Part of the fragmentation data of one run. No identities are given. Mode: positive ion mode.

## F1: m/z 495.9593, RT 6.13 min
102.0663 (4), 111.0434 (5), 113.0590 (6), 131.0693 (8), 133.0852 (100), 134.0890 (5), 137.0590 (4), 155.0702 (7), 155.0982 (6), 157.0856 (4), 175.0968 (5), 177.1122 (37), 195.1225 (9), 221.1393 (8), 239.1489 (9), 243.1228 (4), 283.1755 (10), 327.2013 (9), 371.2266 (8), 415.2523 (7), 459.2798 (5), 495.9596 (15)

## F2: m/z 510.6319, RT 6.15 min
107.0691 (6), 133.0852 (100), 155.0699 (7), 173.0804 (13), 177.1120 (38), 195.1224 (6), 217.1073 (18), 219.0765 (9), 221.1381 (10), 239.1496 (7), 259.1075 (8), 277.1188 (7), 281.1128 (24), 283.1750 (8), 365.1707 (25), 371.2278 (6), 383.1818 (11), 387.1766 (11), 415.2537 (6), 493.2174 (29), 494.2216 (8), 497.2130 (17)

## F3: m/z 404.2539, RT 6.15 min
100.1094 (3), 131.0487 (4), 133.0846 (8), 134.0258 (3), 144.0766 (4), 159.0920 (7), 166.0886 (3), 177.1131 (3), 188.0704 (10), 188.1020 (3), 205.0958 (4), 215.1066 (3), 250.1441 (4), 255.1730 (3), 306.2292 (3), 311.2135 (23), 311.7151 (7), 313.2287 (9), 313.7302 (4), 383.2401 (3), 397.7563 (3), 404.2531 (100)

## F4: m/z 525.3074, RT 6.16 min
95.0474 (5), 99.0426 (4), 111.0430 (5), 113.0585 (7), 124.0798 (4), 131.0688 (6), 133.0851 (100), 134.0887 (6), 137.0591 (4), 155.0699 (4), 155.0991 (4), 175.0969 (5), 177.1120 (39), 195.1228 (7), 221.1388 (10), 239.1489 (7), 283.1754 (7), 287.1480 (4), 327.2010 (6), 331.1748 (4), 371.2274 (5), 415.2536 (6)

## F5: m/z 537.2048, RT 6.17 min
95.0476 (2), 99.0429 (2), 102.0662 (1), 111.0430 (3), 113.0578 (2), 131.0483 (5), 131.0683 (2), 133.0849 (20), 134.0880 (2), 137.0590 (1), 155.0704 (2), 157.0641 (1), 177.1121 (5), 257.1006 (1), 259.0760 (2), 405.1624 (2), 431.1429 (2), 437.2348 (1), 533.2086 (11), 534.2132 (7), 535.2168 (2), 537.2051 (100)

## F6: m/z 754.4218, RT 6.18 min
131.0488 (14), 133.0852 (64), 134.0886 (11), 177.1118 (18), 233.1630 (10), 239.1490 (10), 250.1443 (12), 267.1390 (30), 268.1410 (10), 349.1877 (9), 393.2078 (9), 404.2555 (23), 404.7530 (19), 425.1805 (9), 439.2072 (100), 440.2130 (19), 481.2632 (17), 750.3911 (10), 750.9190 (23), 751.4052 (13), 751.9242 (10), 754.4249 (16)

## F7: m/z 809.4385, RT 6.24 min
111.0427 (3), 131.0688 (5), 133.0851 (71), 134.0888 (7), 155.0694 (3), 175.0962 (4), 177.1120 (26), 219.1223 (3), 221.1382 (7), 239.1491 (3), 265.1654 (3), 283.1752 (5), 287.1480 (3), 309.1909 (3), 327.2025 (3), 331.1740 (3), 371.2263 (4), 375.2014 (3), 419.2263 (3), 459.2804 (3), 806.9594 (3), 809.4406 (100)

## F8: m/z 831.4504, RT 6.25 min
95.0477 (1), 113.0583 (1), 131.0695 (2), 133.0852 (23), 134.0883 (1), 175.0964 (1), 177.1119 (9), 219.1215 (1), 221.1375 (2), 283.1752 (1), 287.1487 (1), 327.2015 (1), 349.1833 (1), 375.2009 (1), 437.2360 (1), 481.2629 (1), 525.2888 (1), 820.4609 (2), 820.9627 (1), 828.9749 (3), 829.4757 (3), 831.4532 (100)

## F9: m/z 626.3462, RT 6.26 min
102.0660 (20), 117.0900 (6), 124.0795 (18), 131.0695 (6), 133.0850 (100), 134.0884 (4), 146.0938 (9), 155.0985 (25), 175.0963 (5), 177.1119 (52), 178.1156 (4), 199.1252 (16), 221.1379 (21), 227.1285 (9), 243.1511 (9), 245.1378 (4), 265.1642 (8), 335.0586 (5), 353.0699 (6), 371.0796 (6), 609.3000 (5), 626.3478 (39)

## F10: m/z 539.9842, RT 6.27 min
102.0658 (5), 124.0801 (5), 131.0482 (10), 131.0689 (5), 133.0850 (100), 134.0883 (5), 155.0697 (5), 155.0981 (5), 175.0963 (5), 177.1121 (41), 195.1225 (7), 221.1386 (14), 239.1491 (7), 283.1752 (9), 327.2005 (10), 368.0340 (7), 369.0420 (8), 371.2255 (7), 415.2532 (6), 503.3062 (5), 537.2051 (5), 539.9827 (12)

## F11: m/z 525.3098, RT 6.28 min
113.0573 (11), 124.0806 (11), 131.0490 (14), 131.0694 (9), 133.0853 (100), 136.0616 (9), 175.0979 (10), 177.1121 (70), 195.1241 (10), 205.0177 (10), 221.1383 (13), 239.1491 (13), 283.1735 (12), 335.0583 (33), 352.1511 (10), 353.0705 (59), 354.0749 (11), 371.0797 (49), 372.0845 (14), 390.1536 (12), 501.1189 (9), 523.2155 (30)

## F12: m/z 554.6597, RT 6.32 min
102.0660 (5), 113.0584 (6), 124.0798 (4), 131.0699 (9), 133.0851 (100), 134.0880 (6), 135.0728 (4), 155.0973 (8), 175.0958 (7), 177.1117 (47), 195.1226 (5), 217.1066 (4), 221.1383 (15), 239.1492 (6), 265.1650 (5), 283.1757 (7), 327.2041 (6), 371.2283 (7), 415.2517 (8), 459.2783 (8), 551.2358 (5), 554.6589 (14)

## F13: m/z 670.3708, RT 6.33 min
102.0661 (13), 124.0798 (14), 131.0686 (3), 133.0851 (62), 134.0889 (4), 144.0762 (4), 146.0930 (10), 155.0985 (12), 166.0906 (5), 168.1063 (4), 177.1113 (32), 188.1032 (6), 199.1255 (9), 210.1171 (5), 221.1388 (15), 232.1303 (3), 243.1504 (6), 254.1420 (3), 265.1645 (6), 667.8923 (5), 668.3936 (6), 670.3740 (100)

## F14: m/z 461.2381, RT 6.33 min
101.0584 (21), 102.0656 (23), 111.0442 (14), 122.0630 (12), 124.0794 (35), 131.0508 (17), 133.0854 (100), 137.0622 (37), 138.0311 (15), 144.0764 (83), 155.0990 (12), 160.0456 (20), 166.0906 (44), 173.0819 (15), 175.0549 (11), 177.1128 (53), 188.1036 (37), 196.0856 (16), 210.1162 (18), 219.0786 (12), 221.1396 (24), 263.1070 (14)

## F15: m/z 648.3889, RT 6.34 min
102.0662 (27), 117.0906 (6), 124.0804 (19), 131.0486 (11), 131.0691 (8), 133.0856 (100), 134.0886 (7), 146.0933 (13), 155.0984 (18), 168.1077 (7), 177.1116 (46), 199.1245 (17), 221.1379 (20), 350.0247 (6), 591.3168 (7), 596.9706 (7), 604.3203 (7), 605.9916 (18), 606.3302 (15), 606.6630 (8), 606.9985 (6), 646.2570 (15)

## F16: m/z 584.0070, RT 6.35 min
102.0668 (4), 111.0424 (4), 113.0587 (7), 131.0688 (5), 133.0852 (100), 134.0883 (6), 155.0700 (4), 155.0984 (6), 175.0967 (7), 177.1121 (39), 178.1144 (3), 195.1225 (4), 221.1382 (12), 239.1495 (5), 265.1640 (6), 283.1759 (7), 327.2012 (6), 371.2272 (5), 415.2538 (6), 459.2807 (6), 503.3044 (4), 584.0099 (12)

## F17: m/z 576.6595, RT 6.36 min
113.0588 (9), 124.0801 (5), 131.0691 (7), 133.0853 (100), 134.0882 (6), 144.0757 (10), 155.0986 (7), 166.0906 (10), 175.0978 (8), 177.1117 (42), 178.1169 (7), 195.1223 (10), 221.1379 (8), 239.1501 (5), 261.1299 (6), 265.1640 (7), 327.2006 (6), 393.2092 (7), 437.2361 (6), 481.2659 (6), 525.2879 (8), 574.9741 (7)

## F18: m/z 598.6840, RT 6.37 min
102.0667 (5), 113.0579 (5), 131.0695 (6), 133.0853 (100), 134.0885 (5), 155.0695 (8), 155.0987 (6), 175.0953 (6), 177.1120 (42), 217.1069 (14), 221.1384 (13), 239.1500 (5), 255.1358 (5), 259.1072 (10), 261.1336 (5), 283.1741 (5), 327.2016 (5), 365.1705 (22), 471.2351 (6), 493.2181 (11), 581.2709 (12), 598.6770 (11)

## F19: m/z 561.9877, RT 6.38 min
124.0790 (17), 133.0853 (100), 155.0957 (14), 177.1122 (64), 221.1412 (19), 283.1742 (19), 320.1892 (26), 327.2037 (17), 329.1051 (15), 390.1518 (18), 413.7761 (14), 425.1904 (32), 449.1907 (25), 456.1693 (15), 466.2256 (14), 495.2242 (15), 519.1296 (15), 558.2578 (52), 559.2623 (45), 559.9683 (20), 560.2625 (22), 560.2939 (17)

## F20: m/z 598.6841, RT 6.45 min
133.0858 (19), 149.0712 (14), 155.0687 (9), 173.0804 (21), 177.1125 (14), 217.1067 (22), 233.1263 (10), 255.1344 (21), 259.1086 (31), 261.1338 (8), 303.1910 (32), 352.1765 (9), 361.1745 (15), 365.1703 (100), 366.1729 (21), 383.1814 (11), 471.2347 (17), 472.2354 (7), 475.2094 (8), 493.2178 (16), 581.2707 (69), 582.2721 (24)

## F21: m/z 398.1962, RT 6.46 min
105.0685 (2), 115.0532 (6), 123.0439 (2), 132.0648 (41), 147.0439 (8), 155.0845 (4), 157.1005 (2), 165.9823 (4), 179.0870 (4), 183.0783 (2), 183.9934 (5), 189.0927 (2), 197.0956 (4), 207.0812 (17), 208.0856 (2), 224.0829 (30), 225.0906 (100), 226.0946 (17), 227.0960 (3), 267.1379 (97), 268.1420 (20), 269.1432 (3)

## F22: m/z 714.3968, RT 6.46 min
102.0657 (23), 124.0798 (31), 131.0693 (9), 133.0592 (11), 133.0850 (100), 146.0924 (13), 155.0982 (29), 177.1121 (63), 178.1176 (8), 199.1255 (15), 221.1385 (26), 243.1512 (15), 265.1636 (12), 286.1646 (8), 287.1776 (7), 303.1909 (30), 304.1930 (11), 309.1909 (7), 413.2767 (11), 449.1923 (13), 466.2172 (7), 714.4005 (15)

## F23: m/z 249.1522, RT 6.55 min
97.9907 (3), 98.0586 (3), 103.0532 (11), 105.0691 (100), 106.0716 (10), 109.9909 (2), 115.0539 (12), 118.0638 (2), 120.0781 (5), 122.0944 (9), 130.0626 (3), 160.0529 (2), 161.0589 (5), 165.0623 (2), 178.0764 (2), 190.0588 (2), 205.0866 (12), 206.0735 (2), 207.0826 (4), 223.0794 (4), 224.0822 (17), 225.0900 (3)

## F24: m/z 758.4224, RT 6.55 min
102.0660 (10), 113.0591 (6), 124.0794 (21), 131.0701 (8), 133.0853 (100), 134.0879 (8), 146.0935 (7), 155.0990 (24), 168.1067 (6), 177.1120 (56), 199.1252 (13), 221.1381 (20), 243.1529 (12), 265.1672 (11), 303.1909 (7), 309.1909 (6), 404.1728 (10), 449.1947 (12), 456.6558 (10), 457.1601 (7), 489.1825 (11), 758.4256 (23)

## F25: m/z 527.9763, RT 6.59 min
102.0663 (25), 117.0898 (8), 124.0801 (29), 133.0851 (100), 144.0761 (34), 146.0928 (16), 155.0984 (21), 166.0904 (36), 168.1071 (11), 177.1122 (56), 188.1032 (32), 190.1196 (9), 199.1245 (16), 210.1172 (21), 221.1382 (26), 232.1297 (22), 243.1517 (12), 254.1427 (9), 265.1633 (8), 276.1553 (9), 508.2076 (6), 527.9757 (7)

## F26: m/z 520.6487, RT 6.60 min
102.0663 (34), 111.0711 (5), 117.0904 (4), 124.0795 (32), 131.0697 (4), 133.0851 (100), 134.0881 (5), 146.0931 (20), 155.0982 (43), 168.1069 (9), 175.0971 (4), 177.1119 (67), 178.1149 (5), 190.1208 (5), 199.1251 (27), 211.1129 (2), 221.1391 (36), 243.1519 (22), 265.1642 (15), 309.1916 (4), 503.1056 (3), 520.6487 (2)

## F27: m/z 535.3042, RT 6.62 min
102.0662 (32), 111.0717 (4), 117.0908 (4), 124.0798 (33), 131.0693 (4), 133.0851 (100), 134.0889 (5), 146.0929 (21), 155.0984 (44), 166.0893 (3), 168.1070 (9), 175.0955 (4), 177.1120 (61), 178.1163 (3), 188.1031 (3), 190.1198 (4), 199.1253 (28), 221.1382 (34), 243.1513 (18), 265.1650 (14), 309.1908 (4), 473.1489 (3)

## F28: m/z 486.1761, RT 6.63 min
133.0850 (4), 182.0416 (5), 212.0534 (6), 215.1068 (5), 232.1307 (4), 233.1172 (3), 250.1431 (9), 272.1251 (6), 330.1308 (19), 344.0793 (3), 372.1448 (4), 390.1537 (6), 407.1797 (4), 412.1357 (3), 429.1651 (5), 430.1495 (6), 449.1914 (38), 450.1953 (8), 467.2004 (6), 471.1731 (7), 473.1501 (3), 486.1765 (100)

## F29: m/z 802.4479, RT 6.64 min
117.0912 (9), 122.0790 (8), 124.0783 (14), 131.0699 (16), 133.0852 (100), 155.0987 (18), 166.0878 (9), 168.1076 (8), 177.1117 (46), 199.1252 (15), 221.1404 (15), 265.1638 (14), 425.1938 (14), 449.1932 (40), 467.2030 (29), 489.1847 (34), 490.1927 (13), 505.1456 (12), 572.8151 (56), 573.3130 (37), 573.8118 (8), 802.4509 (26)

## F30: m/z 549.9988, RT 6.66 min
102.0662 (31), 111.0713 (4), 117.0904 (5), 124.0794 (34), 131.0688 (4), 133.0850 (100), 134.0878 (6), 144.0763 (3), 146.0929 (19), 155.0984 (38), 166.0903 (4), 168.1064 (9), 175.0968 (4), 177.1122 (63), 178.1151 (4), 188.1037 (3), 199.1255 (33), 221.1385 (40), 243.1511 (18), 265.1647 (19), 287.1776 (5), 309.1917 (6)

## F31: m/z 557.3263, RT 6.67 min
102.0664 (27), 117.0903 (7), 124.0793 (35), 133.0851 (100), 144.0760 (48), 146.0929 (19), 155.0984 (30), 166.0899 (50), 168.1073 (7), 177.1124 (56), 188.1029 (41), 199.1253 (19), 210.1160 (27), 221.1380 (44), 232.1294 (22), 243.1508 (17), 254.1432 (15), 257.8162 (7), 265.1658 (16), 276.1549 (11), 301.8434 (12), 541.1974 (8)

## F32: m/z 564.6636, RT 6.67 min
102.0662 (35), 111.0719 (5), 117.0898 (6), 124.0797 (38), 131.0699 (6), 133.0851 (100), 134.0887 (7), 144.0759 (5), 146.0931 (24), 155.0984 (43), 166.0896 (10), 168.1067 (11), 177.1123 (71), 188.1033 (5), 190.1195 (5), 199.1250 (34), 210.1163 (6), 221.1386 (38), 232.1292 (6), 243.1513 (21), 265.1646 (16), 309.1906 (7)

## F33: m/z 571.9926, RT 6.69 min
102.0664 (29), 117.0902 (6), 124.0798 (25), 133.0852 (100), 134.0879 (6), 144.0761 (46), 146.0929 (18), 155.0983 (27), 166.0898 (49), 168.1071 (9), 177.1119 (54), 188.1032 (43), 199.1251 (21), 210.1160 (25), 221.1388 (27), 232.1297 (17), 243.1506 (10), 254.1415 (15), 265.1649 (12), 276.1558 (9), 309.1906 (6), 571.9846 (42)

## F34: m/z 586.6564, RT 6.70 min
102.0659 (20), 117.0901 (7), 124.0798 (24), 133.0851 (90), 134.0883 (7), 144.0761 (37), 146.0929 (14), 155.0981 (23), 166.0901 (42), 175.0968 (7), 177.1121 (62), 188.1030 (40), 199.1251 (18), 210.1165 (27), 221.1381 (28), 232.1295 (20), 243.1512 (11), 254.1429 (18), 265.1643 (12), 276.1552 (10), 585.0054 (11), 586.6591 (100)

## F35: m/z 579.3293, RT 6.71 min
102.0662 (32), 111.0717 (5), 117.0902 (6), 124.0798 (35), 131.0695 (6), 133.0851 (100), 134.0882 (5), 144.0762 (7), 146.0932 (21), 155.0982 (40), 166.0906 (8), 168.1076 (11), 177.1121 (66), 178.1153 (5), 188.1030 (6), 199.1250 (30), 210.1170 (5), 221.1383 (37), 232.1295 (4), 243.1511 (17), 265.1644 (15), 309.1914 (6)

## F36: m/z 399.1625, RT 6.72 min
103.0531 (27), 123.0415 (16), 129.0687 (20), 131.0482 (39), 134.0261 (21), 138.0657 (17), 144.0812 (24), 157.0678 (20), 158.0609 (17), 158.0930 (19), 163.0845 (20), 175.1194 (27), 210.2220 (26), 214.1048 (20), 224.0870 (19), 225.0916 (44), 226.0950 (36), 238.2189 (30), 245.1228 (22), 267.1357 (43), 311.2817 (20), 399.1596 (100)

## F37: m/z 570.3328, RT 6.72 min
102.0666 (23), 123.0593 (11), 124.0796 (38), 131.0698 (11), 133.0854 (100), 144.0756 (23), 145.0724 (11), 146.0929 (21), 155.0985 (27), 166.0905 (40), 167.0873 (8), 168.1064 (13), 177.1122 (60), 188.1038 (28), 199.1257 (18), 210.1164 (21), 221.1384 (33), 232.1302 (12), 243.1511 (16), 254.1440 (17), 265.1648 (16), 301.8443 (8)

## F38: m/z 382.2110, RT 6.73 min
112.0866 (24), 116.0792 (26), 131.0474 (28), 146.0594 (32), 159.0917 (60), 188.0697 (79), 205.0972 (57), 215.1065 (34), 225.0908 (33), 253.1232 (54), 267.1373 (100), 269.1660 (42), 275.1709 (21), 277.1724 (24), 313.1744 (21), 318.1809 (21), 322.1757 (60), 366.1347 (22), 376.2061 (40), 379.2441 (67), 379.7522 (36), 382.2099 (82)

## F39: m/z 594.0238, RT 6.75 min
102.0663 (26), 117.0903 (6), 124.0797 (35), 131.0694 (6), 133.0851 (100), 134.0885 (4), 144.0765 (4), 146.0930 (20), 155.0983 (37), 166.0898 (7), 168.1070 (10), 175.0966 (5), 177.1122 (66), 188.1033 (6), 190.1201 (6), 199.1253 (31), 221.1384 (41), 232.1300 (5), 243.1515 (22), 265.1643 (19), 287.1791 (7), 309.1912 (7)

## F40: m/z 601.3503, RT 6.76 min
102.0660 (25), 117.0899 (11), 124.0794 (24), 131.0695 (7), 133.0852 (100), 144.0760 (43), 146.0928 (17), 155.0984 (29), 166.0903 (43), 168.1063 (11), 177.1121 (63), 188.1032 (40), 199.1247 (20), 210.1159 (22), 221.1381 (31), 232.1292 (25), 243.1514 (16), 254.1429 (16), 265.1642 (15), 276.1553 (12), 287.1719 (8), 599.6788 (7)

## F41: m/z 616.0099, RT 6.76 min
102.0662 (23), 117.0898 (9), 124.0798 (30), 133.0850 (99), 144.0758 (47), 146.0926 (17), 155.0981 (20), 166.0898 (48), 168.1062 (8), 177.1121 (59), 188.1028 (33), 199.1245 (12), 210.1159 (25), 221.1378 (28), 232.1295 (23), 243.1491 (11), 254.1427 (17), 265.1643 (11), 276.1565 (9), 287.1670 (7), 614.3545 (11), 616.0093 (100)

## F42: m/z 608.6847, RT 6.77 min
102.0664 (30), 124.0797 (33), 131.0695 (6), 133.0851 (100), 134.0439 (14), 134.0881 (5), 144.0764 (6), 146.0930 (20), 155.0984 (35), 166.0905 (7), 168.1070 (11), 177.1121 (70), 188.1029 (6), 190.1201 (6), 199.1249 (26), 221.1384 (38), 243.1515 (22), 265.1646 (17), 286.1652 (8), 304.1754 (48), 305.1789 (9), 309.1912 (8)

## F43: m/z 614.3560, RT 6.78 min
102.0659 (24), 117.0899 (9), 124.0798 (27), 133.0852 (100), 144.0763 (47), 146.0927 (21), 155.0979 (24), 166.0900 (50), 168.1074 (9), 177.1120 (77), 188.1032 (39), 199.1253 (25), 210.1166 (27), 221.1385 (35), 232.1293 (24), 243.1506 (17), 254.1423 (17), 257.8183 (7), 265.1637 (14), 276.1547 (13), 287.1700 (7), 309.1911 (7)

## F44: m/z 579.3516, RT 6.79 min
102.0666 (35), 124.0799 (28), 133.0854 (100), 134.0435 (18), 134.0876 (10), 144.0779 (16), 146.0923 (27), 155.0996 (34), 166.0885 (14), 168.1063 (20), 177.1121 (58), 199.1245 (19), 210.1152 (10), 221.1388 (38), 232.1267 (12), 243.1535 (28), 254.1435 (13), 265.1656 (16), 273.2533 (12), 280.1001 (11), 304.1740 (25), 559.8177 (10)

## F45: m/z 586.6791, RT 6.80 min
102.0661 (4), 124.0794 (7), 133.0853 (13), 144.0757 (3), 155.0997 (3), 166.0900 (3), 177.1115 (7), 188.1032 (3), 199.1248 (4), 232.1303 (4), 287.1278 (5), 304.1748 (3), 326.1570 (100), 327.1610 (13), 413.2766 (6), 413.7758 (3), 435.2670 (3), 435.7725 (3), 437.2767 (9), 437.7797 (6), 521.2134 (4), 584.2281 (7)

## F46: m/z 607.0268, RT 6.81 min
102.0661 (37), 124.0799 (43), 133.0852 (100), 134.0444 (16), 146.0926 (22), 155.0982 (47), 166.0901 (7), 168.1066 (12), 175.0957 (7), 177.1123 (82), 178.1145 (7), 188.1024 (7), 190.1196 (7), 199.1250 (36), 221.1386 (47), 243.1513 (24), 265.1645 (23), 286.1649 (9), 287.1762 (8), 304.1753 (95), 305.1778 (13), 309.1908 (9)

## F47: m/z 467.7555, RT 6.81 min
102.0663 (60), 111.0715 (4), 117.0904 (4), 124.0796 (53), 131.0683 (4), 133.0850 (100), 134.0893 (5), 144.0775 (3), 146.0929 (31), 155.0984 (39), 166.0900 (5), 168.1063 (13), 177.1121 (58), 188.1029 (4), 190.1204 (5), 199.1256 (20), 221.1388 (21), 243.1514 (8), 250.1432 (4), 265.1654 (9), 449.1924 (24), 450.1932 (7)

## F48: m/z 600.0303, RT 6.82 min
102.0663 (19), 124.0788 (21), 133.0855 (68), 144.0768 (9), 146.0936 (18), 155.0988 (25), 166.0892 (16), 177.1125 (47), 188.1039 (12), 199.1255 (13), 210.1154 (14), 221.1370 (9), 243.1501 (10), 254.1472 (12), 261.1275 (10), 302.1714 (9), 304.1780 (13), 326.1573 (11), 417.1841 (100), 418.1888 (18), 499.2706 (14), 499.5226 (31)

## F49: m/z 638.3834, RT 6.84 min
102.0661 (23), 117.0896 (9), 124.0798 (33), 131.0695 (6), 133.0852 (100), 144.0760 (6), 146.0928 (20), 155.0984 (36), 166.0899 (9), 168.1072 (10), 175.0963 (6), 177.1121 (69), 188.1030 (6), 190.1201 (7), 199.1254 (32), 221.1384 (42), 232.1302 (6), 243.1517 (26), 254.1434 (4), 265.1645 (22), 287.1778 (6), 309.1911 (7)

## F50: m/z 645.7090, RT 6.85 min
102.0660 (25), 117.0902 (11), 124.0795 (30), 133.0849 (100), 144.0762 (42), 146.0926 (17), 155.0979 (25), 166.0900 (47), 168.1057 (7), 177.1123 (71), 188.1031 (35), 199.1242 (31), 210.1167 (23), 221.1384 (28), 232.1295 (27), 243.1507 (14), 254.1422 (24), 265.1651 (14), 276.1554 (10), 298.1697 (11), 309.1893 (8), 331.1939 (10)

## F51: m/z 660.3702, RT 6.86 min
102.0664 (21), 117.0906 (9), 124.0797 (23), 133.0853 (100), 144.0762 (39), 146.0934 (23), 155.0985 (21), 166.0902 (46), 168.1071 (10), 177.1123 (63), 188.1029 (42), 199.1258 (21), 210.1163 (26), 221.1385 (39), 232.1297 (21), 243.1509 (14), 254.1430 (18), 265.1643 (14), 276.1552 (11), 658.3831 (9), 658.7170 (7), 660.3719 (44)

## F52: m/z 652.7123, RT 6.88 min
102.0661 (29), 117.0898 (6), 124.0796 (36), 131.0693 (8), 133.0850 (100), 134.0889 (6), 146.0932 (24), 155.0984 (32), 166.0897 (5), 168.1065 (11), 175.0957 (6), 177.1121 (62), 178.1154 (5), 188.1036 (6), 190.1202 (7), 199.1255 (31), 210.1164 (4), 221.1383 (37), 243.1511 (22), 265.1646 (16), 287.1771 (6), 309.1899 (7)

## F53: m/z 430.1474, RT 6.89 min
95.0842 (8), 98.0602 (5), 124.0804 (10), 131.0484 (7), 133.0832 (6), 137.0618 (5), 144.0779 (6), 149.0215 (5), 166.0871 (4), 174.0644 (5), 188.0715 (7), 195.1492 (4), 215.1059 (5), 232.1339 (6), 233.1369 (6), 253.0768 (5), 272.1256 (38), 328.1163 (6), 330.1314 (6), 348.1107 (5), 413.2164 (5), 430.1480 (100)

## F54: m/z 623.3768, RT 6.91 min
102.0660 (28), 120.0793 (16), 124.0795 (27), 133.0849 (100), 144.0762 (28), 146.0928 (25), 155.0984 (34), 166.0902 (20), 177.1121 (52), 188.1034 (24), 199.1244 (20), 210.1165 (24), 221.1390 (47), 232.1272 (15), 233.1644 (39), 245.1851 (15), 261.1584 (57), 265.1642 (24), 392.2526 (53), 393.2593 (17), 449.1913 (24), 473.1495 (20)

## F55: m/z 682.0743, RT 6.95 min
102.0660 (28), 117.0899 (9), 124.0797 (38), 131.0696 (7), 133.0851 (100), 144.0764 (6), 146.0934 (26), 155.0986 (46), 166.0894 (8), 168.1058 (10), 175.0965 (5), 177.1124 (61), 188.1042 (10), 190.1204 (9), 199.1253 (30), 221.1395 (38), 232.1293 (6), 243.1513 (20), 265.1650 (21), 287.1765 (5), 309.1914 (6), 353.2147 (5)

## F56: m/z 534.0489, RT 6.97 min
102.0662 (43), 111.0715 (5), 117.0901 (5), 124.0797 (50), 131.0698 (5), 133.0852 (100), 134.0882 (5), 144.0760 (8), 146.0930 (33), 155.0984 (38), 166.0899 (8), 168.1068 (15), 177.1121 (66), 178.1158 (5), 188.1032 (8), 190.1198 (7), 199.1251 (26), 210.1166 (6), 221.1382 (30), 232.1295 (4), 243.1512 (14), 265.1646 (15)

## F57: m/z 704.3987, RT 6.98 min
102.0661 (25), 103.0377 (11), 117.0898 (11), 122.0810 (14), 124.0793 (28), 133.0850 (100), 144.0756 (23), 146.0929 (20), 155.0987 (30), 166.0899 (40), 175.0955 (9), 177.1123 (62), 188.1024 (27), 199.1247 (32), 210.1162 (23), 221.1397 (18), 232.1303 (20), 243.1533 (9), 254.1426 (13), 265.1649 (14), 301.8417 (9), 704.3981 (16)

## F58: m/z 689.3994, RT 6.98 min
102.0667 (33), 123.0588 (14), 124.0781 (20), 131.0682 (10), 133.0850 (100), 144.0775 (42), 146.0930 (46), 155.0988 (30), 175.0969 (14), 177.1125 (63), 188.1043 (21), 189.0991 (20), 199.1248 (26), 210.1180 (21), 221.1378 (50), 232.1317 (19), 233.1258 (10), 243.1519 (20), 254.1414 (23), 259.0782 (17), 425.1922 (12), 687.2358 (25)

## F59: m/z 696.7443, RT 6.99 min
102.0661 (15), 117.0900 (10), 122.0802 (43), 123.0589 (8), 124.0802 (34), 131.0707 (9), 133.0856 (100), 146.0912 (19), 155.0986 (33), 166.0890 (13), 168.1072 (24), 177.1130 (71), 188.1017 (8), 199.1262 (38), 210.1162 (7), 221.1388 (60), 243.1502 (23), 265.1640 (30), 287.1805 (8), 288.0302 (11), 309.1895 (8), 463.0820 (7)

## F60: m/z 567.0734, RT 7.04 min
102.0662 (41), 111.0714 (5), 117.0903 (6), 124.0797 (46), 131.0698 (5), 133.0851 (100), 144.0763 (8), 146.0931 (32), 155.0983 (36), 166.0899 (13), 168.1068 (15), 175.0965 (5), 177.1121 (63), 188.1027 (8), 190.1202 (8), 199.1252 (26), 210.1161 (5), 221.1385 (35), 232.1295 (6), 243.1511 (14), 265.1647 (13), 309.1908 (5)

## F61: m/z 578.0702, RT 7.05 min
102.0662 (40), 117.0898 (7), 124.0796 (46), 131.0695 (6), 133.0851 (100), 144.0762 (17), 146.0929 (29), 155.0983 (35), 166.0901 (19), 168.1071 (14), 173.0807 (6), 177.1121 (63), 188.1028 (15), 190.1198 (6), 199.1253 (25), 210.1163 (11), 217.1075 (10), 221.1385 (31), 232.1295 (10), 243.1514 (14), 254.1423 (6), 265.1643 (14)

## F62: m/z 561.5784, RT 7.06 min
102.0663 (50), 117.0900 (7), 124.0797 (49), 133.0849 (100), 134.0881 (5), 144.0760 (16), 146.0932 (34), 155.0986 (33), 166.0901 (19), 168.1064 (18), 175.0959 (6), 177.1123 (66), 188.1031 (23), 190.1205 (9), 199.1252 (24), 210.1165 (13), 221.1383 (32), 232.1301 (9), 243.1497 (11), 265.1655 (11), 287.1691 (5), 339.1881 (7)

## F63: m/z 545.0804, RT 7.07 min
102.0664 (38), 117.0921 (7), 124.0796 (50), 131.0680 (6), 133.0853 (100), 144.0753 (15), 146.0933 (35), 155.0988 (34), 166.0919 (8), 168.1082 (20), 177.1129 (60), 188.1023 (9), 190.1205 (11), 199.1250 (29), 210.1160 (8), 212.1331 (6), 219.1139 (5), 221.1388 (31), 243.1520 (7), 254.1441 (6), 265.1653 (13), 483.2576 (6)

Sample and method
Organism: Photorhabdus or Xenorhabdus
Mass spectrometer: impact
Preparation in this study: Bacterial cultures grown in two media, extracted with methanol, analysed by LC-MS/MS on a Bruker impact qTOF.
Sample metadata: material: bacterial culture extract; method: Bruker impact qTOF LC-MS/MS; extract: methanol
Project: PhotoXeno Thai screen
